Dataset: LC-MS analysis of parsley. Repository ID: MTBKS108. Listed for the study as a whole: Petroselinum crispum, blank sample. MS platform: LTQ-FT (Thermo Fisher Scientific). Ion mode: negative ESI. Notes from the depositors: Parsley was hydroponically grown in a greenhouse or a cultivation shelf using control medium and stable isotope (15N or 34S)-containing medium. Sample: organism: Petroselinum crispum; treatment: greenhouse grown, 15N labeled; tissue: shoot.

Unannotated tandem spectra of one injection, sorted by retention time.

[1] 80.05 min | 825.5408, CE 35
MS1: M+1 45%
481.7010 0.066
485.2927 0.042
742.9692 0.063
762.8762 0.078
765.6014 0.076
766.8134 0.606
767.5077 1.000
782.8419 0.084

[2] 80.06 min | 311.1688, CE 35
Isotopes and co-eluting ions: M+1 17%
183.0497 1.000
184.0474 0.124
197.0354 0.069
247.3024 0.047
249.2227 0.058
267.2877 0.050
283.1480 0.044
293.2706 0.227

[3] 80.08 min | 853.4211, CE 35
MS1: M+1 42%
652.8702 0.057
679.1741 0.166
697.7863 0.046
699.2852 0.071
704.9120 0.084
717.3834 0.177
719.4429 0.043
735.2433 0.459
737.3452 0.057
745.4855 0.107
749.3513 0.120
763.1519 0.064
773.5648 0.149
775.4106 0.270
779.1572 0.053
791.4188 0.077
793.3805 0.304
799.4104 0.043
805.2677 0.064
809.3582 0.108
816.8113 0.078
817.4241 0.075
825.3793 0.043
835.2828 1.000

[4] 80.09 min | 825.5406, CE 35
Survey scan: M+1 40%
765.3098 1.000

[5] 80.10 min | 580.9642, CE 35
203.9756 0.199
219.0378 0.206
281.1172 0.476
311.2456 0.425
318.6913 0.295
331.1234 0.825
381.1734 0.467
391.6984 0.755
417.5065 0.311
449.5307 0.214
450.2390 0.338
471.5168 0.169
472.1217 0.406
477.4373 0.431
479.4579 0.347
481.5329 0.191
493.1783 0.577
497.3826 0.176
507.4617 0.354
518.6133 1.000
520.7061 0.213
534.2996 0.250
534.9160 0.191
537.3917 0.386
544.0570 0.451
551.0679 0.274
562.4083 0.875
563.3924 0.403

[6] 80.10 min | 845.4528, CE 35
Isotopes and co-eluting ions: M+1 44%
397.2684 0.060
567.3134 0.422
585.2520 0.501
683.3613 0.065
761.7468 0.062
780.8885 1.000
795.3801 0.074
800.9388 0.092
813.3916 0.060
827.2145 0.047

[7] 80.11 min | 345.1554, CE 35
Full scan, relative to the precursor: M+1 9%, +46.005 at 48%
101.0479 0.049
158.9619 0.066
160.9844 0.502
183.1648 1.000
225.0619 0.071
280.9070 0.070
285.3110 0.053
299.0279 0.075
300.3243 0.045
301.2453 0.406
327.2012 0.407

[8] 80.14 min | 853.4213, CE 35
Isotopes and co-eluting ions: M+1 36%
253.0883 0.069
498.8834 0.111
512.2252 0.149
524.1815 0.056
542.3098 0.181
680.0640 0.160
718.5128 0.115
732.2983 0.229
734.8245 0.146
736.4621 0.508
737.6312 0.109
750.2318 0.075
762.4991 0.215
767.9818 0.102
769.5947 0.110
774.2388 0.583
776.5146 0.884
785.0256 0.192
786.2918 0.068
790.3231 0.064
792.4432 0.166
794.4954 0.318
808.2664 0.791
809.5560 0.121
810.5530 0.321
818.2570 0.209
836.0546 1.000
836.7470 0.405

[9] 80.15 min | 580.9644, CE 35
269.2147 0.244
281.0094 1.000
285.2738 0.139
307.2574 0.132
319.0978 0.539
331.1922 0.394
380.9654 0.441
407.0739 0.176
417.4280 0.195
431.0477 0.408
455.4664 0.272
460.0527 0.111
466.1938 0.181
475.4544 0.124
478.9568 0.153
484.1949 0.118
495.2703 0.220
496.2927 0.185
501.7436 0.106
512.5446 0.142
521.5859 0.181
522.7009 0.272
534.4351 0.361
536.2372 0.127
537.2532 0.633
542.6516 0.396
545.2457 0.212
563.4163 0.730

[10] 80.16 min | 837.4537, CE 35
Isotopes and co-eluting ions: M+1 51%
261.2536 0.394
305.1097 0.193
323.2647 1.000
539.2418 0.042
540.7899 0.078
541.5107 0.044
565.2111 0.041
621.0269 0.058
677.5944 0.047
724.8995 0.045
759.5383 0.041
775.2985 0.049
777.3585 0.168
791.2170 0.086
793.4990 0.048
807.5164 0.048
818.8555 0.228
819.4883 0.870

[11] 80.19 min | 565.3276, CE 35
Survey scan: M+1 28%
505.2658 1.000

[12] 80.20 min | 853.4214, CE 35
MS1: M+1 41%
379.3383 0.075
478.3734 0.152
494.2379 0.106
546.0424 0.091
561.1839 0.242
679.5416 0.102
680.3574 0.604
686.4055 0.136
692.4852 0.114
718.0936 0.193
722.2061 0.097
723.3036 0.072
724.5635 0.135
735.0093 0.120
736.2231 0.742
737.5644 0.119
770.0129 0.076
774.7459 0.070
776.4449 0.726
780.1844 0.086
792.0410 0.360
794.2596 0.724
808.2790 1.000
811.3517 0.258
818.1295 0.846
824.3467 0.371
836.3220 0.968
837.0134 0.074

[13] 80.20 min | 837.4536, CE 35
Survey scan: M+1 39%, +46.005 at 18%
261.2229 0.424
305.2145 0.165
323.2050 0.898
527.2049 0.042
540.8600 0.093
563.3209 0.053
777.5450 0.041
791.1009 0.075
819.5214 1.000

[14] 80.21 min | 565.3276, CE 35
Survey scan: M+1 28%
505.4405 0.369
506.3686 1.000

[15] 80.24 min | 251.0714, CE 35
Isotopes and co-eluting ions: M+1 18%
158.9280 0.049
161.1255 0.071
163.2047 0.046
165.0858 0.052
166.9521 0.088
169.1236 0.088
177.0415 0.117
178.8163 0.175
181.2124 0.051
193.2466 0.048
203.0788 0.117
207.1231 1.000
208.1617 0.215
209.1829 0.270
222.0863 0.304
223.1369 0.560
233.0560 0.355
235.0309 0.041
235.7895 0.049

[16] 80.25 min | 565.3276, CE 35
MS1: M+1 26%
505.3154 0.896
506.3713 1.000

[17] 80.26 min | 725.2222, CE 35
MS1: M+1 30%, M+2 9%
517.1969 0.065
531.1766 1.000
549.0906 0.063

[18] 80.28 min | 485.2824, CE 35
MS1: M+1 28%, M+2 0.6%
280.1760 0.459
281.2448 0.059
413.2790 0.062
421.4153 0.434
427.2706 0.048
428.2061 0.226
429.2972 0.332
430.3554 0.068
455.2084 0.051
467.4337 0.044
469.2762 1.000
470.3622 0.572
471.3075 0.088

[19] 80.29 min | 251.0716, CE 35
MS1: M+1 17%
82.0425 0.065
96.9284 0.058
138.9591 0.108
148.9701 0.104
157.1974 0.070
162.9859 0.082
165.0430 0.089
173.9055 0.082
179.1549 0.151
180.9924 0.059
185.1019 0.058
186.8609 0.105
191.1910 0.164
206.9662 1.000
208.1519 0.712
209.1086 0.202
222.1275 0.194
223.1298 0.703
224.0432 0.123
230.8323 0.086
233.0863 0.471

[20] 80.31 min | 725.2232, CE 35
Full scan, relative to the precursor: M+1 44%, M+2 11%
517.2316 0.123
531.2148 1.000
549.2222 0.055

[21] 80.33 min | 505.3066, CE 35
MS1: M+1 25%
279.2245 1.000

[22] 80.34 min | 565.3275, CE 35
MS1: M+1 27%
505.4247 0.147
506.5427 0.764
507.2985 1.000

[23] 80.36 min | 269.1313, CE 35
107.0425 0.078
149.0102 0.334
150.0543 0.047
151.0401 0.235
181.0894 0.093
182.1714 0.068
183.0682 0.189
197.1716 0.081
201.1717 0.362
225.1588 1.000
226.0776 0.110
227.0923 0.164
227.9147 0.050
241.0575 0.104
251.1507 0.152
269.1317 0.723

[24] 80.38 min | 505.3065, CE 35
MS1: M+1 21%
279.2550 1.000

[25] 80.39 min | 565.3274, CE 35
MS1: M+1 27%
505.4880 0.222
506.3259 0.572
507.4051 1.000

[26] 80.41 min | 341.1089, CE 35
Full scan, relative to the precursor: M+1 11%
100.9281 0.060
112.9591 0.191
118.9440 0.083
131.0196 0.073
142.9824 0.185
161.0503 0.195
179.0345 0.938
182.9841 0.272
183.9632 0.281
184.8978 0.215
199.1848 0.053
253.2548 0.044
279.2778 0.139
297.2463 0.323
323.2610 1.000
325.2644 0.305

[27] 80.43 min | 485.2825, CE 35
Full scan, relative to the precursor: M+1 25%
280.1127 0.382
281.1315 0.254
414.3088 0.046
421.3558 0.174
422.4008 0.393
423.4836 0.073
428.2282 0.197
429.2724 0.444
430.3302 0.325
469.4745 0.629
470.3660 1.000
471.3065 0.445
472.3275 0.068

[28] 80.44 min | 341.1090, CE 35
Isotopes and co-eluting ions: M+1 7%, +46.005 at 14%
100.9483 0.064
113.0445 0.113
118.9791 0.072
142.9386 0.149
149.1854 0.047
160.8401 0.103
170.0999 0.076
179.0076 1.000
183.1430 0.383
184.0932 0.177
185.0468 0.129
283.3453 0.047
295.3120 0.087
296.1423 0.041
297.3217 0.184
305.1821 0.093
322.2742 0.138
323.3538 0.813
325.2529 0.206

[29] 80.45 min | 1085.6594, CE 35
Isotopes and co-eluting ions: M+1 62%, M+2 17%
701.5912 0.270
763.4550 0.637
793.3324 1.000
888.5369 0.484
978.8704 0.453
981.3002 0.511
1003.0496 0.574
1050.8503 0.517
1066.1139 0.577

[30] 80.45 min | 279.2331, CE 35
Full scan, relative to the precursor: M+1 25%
219.1991 0.043
235.0972 0.226
237.2216 0.049
251.1470 0.087
259.2247 0.204
261.3051 1.000
263.1841 0.047
